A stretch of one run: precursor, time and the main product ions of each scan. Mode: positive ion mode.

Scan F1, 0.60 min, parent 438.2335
      Ion m/z  Relative (%)
     408.2222           100
     263.1476            20
     438.2367            14
     390.2113             3

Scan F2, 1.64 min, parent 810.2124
      Ion m/z  Relative (%)
     810.2095           100
     792.1987            36
     516.1285            13
     672.1772            11
     555.1330            11
     774.1899             9
     624.1620             8
     353.3883             8
     603.1591             8
     667.4181             7
     206.8645             6
     593.0315             6
     341.7385             5
     173.9375             5

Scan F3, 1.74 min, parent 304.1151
      Ion m/z  Relative (%)
     304.1151           100
     115.0366            90
     212.0683            13
     182.0578             2

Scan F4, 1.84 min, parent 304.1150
      Ion m/z  Relative (%)
     304.1150           100
     115.0366            82
     212.0683            10
     182.0574             2

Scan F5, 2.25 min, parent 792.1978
      Ion m/z  Relative (%)
     792.2009           100
     516.1244            37
     774.1948            24
     756.1841            17
     324.0159            14
     338.0306            10
     308.0194            10
     280.0257             9
      98.0604             5
     326.0290             5
     498.1162             5
     310.0341             4
     185.0012             4
     187.0163             4
     315.0124             4
     354.0255             3
     486.1123             3
     571.7949             3
     782.1532             3
     342.0613             3
     456.0424             3
     347.0218             3
     654.1678             3
     744.1763             3
     611.8355             3
     283.0229             3
     546.3155             3
     234.8789             3

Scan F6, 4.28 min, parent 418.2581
      Ion m/z  Relative (%)
     241.0834           100
     341.1729            88
      83.0857            32
     101.0961            29
     140.9945            11
     167.0104             8
     119.9824             6
     296.6831             6
      97.0643             5
     126.1283             5
      92.9698             4

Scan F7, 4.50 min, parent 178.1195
      Ion m/z  Relative (%)
     178.1227           100
     119.0492            39
      91.0543            11

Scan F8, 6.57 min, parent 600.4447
      Ion m/z  Relative (%)
     267.0860           100
     207.0653            61
     235.0602            58
     161.0598            31
     221.0808            20
     239.0916            17
     163.0753            11
     167.0707            10
     193.0861             9
     179.0701             8
     189.0548             8
     133.0651             8
     299.1126             6
     551.3929             5
      85.1015             5
     249.0769             4
     109.1016             4
     285.0960             4
     223.0960             4
     153.0543             4
     253.1065             2
      95.0856             2
     191.0699             2

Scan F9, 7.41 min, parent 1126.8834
      Ion m/z  Relative (%)
     563.4280           100
     564.4315            94
     529.4623            12
     177.0912             8
     163.1485             4
     237.1115             4
     511.3775             4
     195.1017             3
     512.3815             3
     767.6886             3
     586.4518             3
     405.2983             3
     109.1010             2
     137.1326             2
      95.0857             2
     490.3997             2

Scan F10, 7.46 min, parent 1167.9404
      Ion m/z  Relative (%)
     585.4493           100
     605.4750            99
     511.3755            96
     567.4339            10
     510.3620             7
     495.4391             7
    1091.6260             6
      91.9298             6
     257.1527             6
     727.1688             6
     924.2601             6
     131.1161             5

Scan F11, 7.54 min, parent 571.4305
      Ion m/z  Relative (%)
     486.3682           100
     471.3448            73
     571.4329            68
     175.0731             7

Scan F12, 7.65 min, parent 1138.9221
      Ion m/z  Relative (%)
     533.4571           100
     263.1638            30
     561.4498            24
     207.1013             8
     225.1140             3
     704.0842             3
     633.4553             2
     533.2759             2
     334.8091             2
     206.2159             2
     259.1825             2

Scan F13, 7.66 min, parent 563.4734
      Ion m/z  Relative (%)
     518.4651           100
     237.1124            17
     209.1176            17
      89.0598             5
     191.1070             4
     517.4615             4
     265.1802             3
     219.1021             3
     293.1738             3
     133.0861             2
     266.1824             2

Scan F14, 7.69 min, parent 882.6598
      Ion m/z  Relative (%)
     302.1512           100
     204.1749            29
     882.6596            18
     222.1855             5
     178.1594             2

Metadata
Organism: Amycolatopsis
Instrument: Q-Exactive
Preparation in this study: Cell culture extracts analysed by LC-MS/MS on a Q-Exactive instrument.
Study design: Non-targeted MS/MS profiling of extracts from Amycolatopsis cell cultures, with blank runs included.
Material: cell culture extract
Method: Q-Exactive LC-MS/MS
Title: Amycolatopsis Extracts
MassIVE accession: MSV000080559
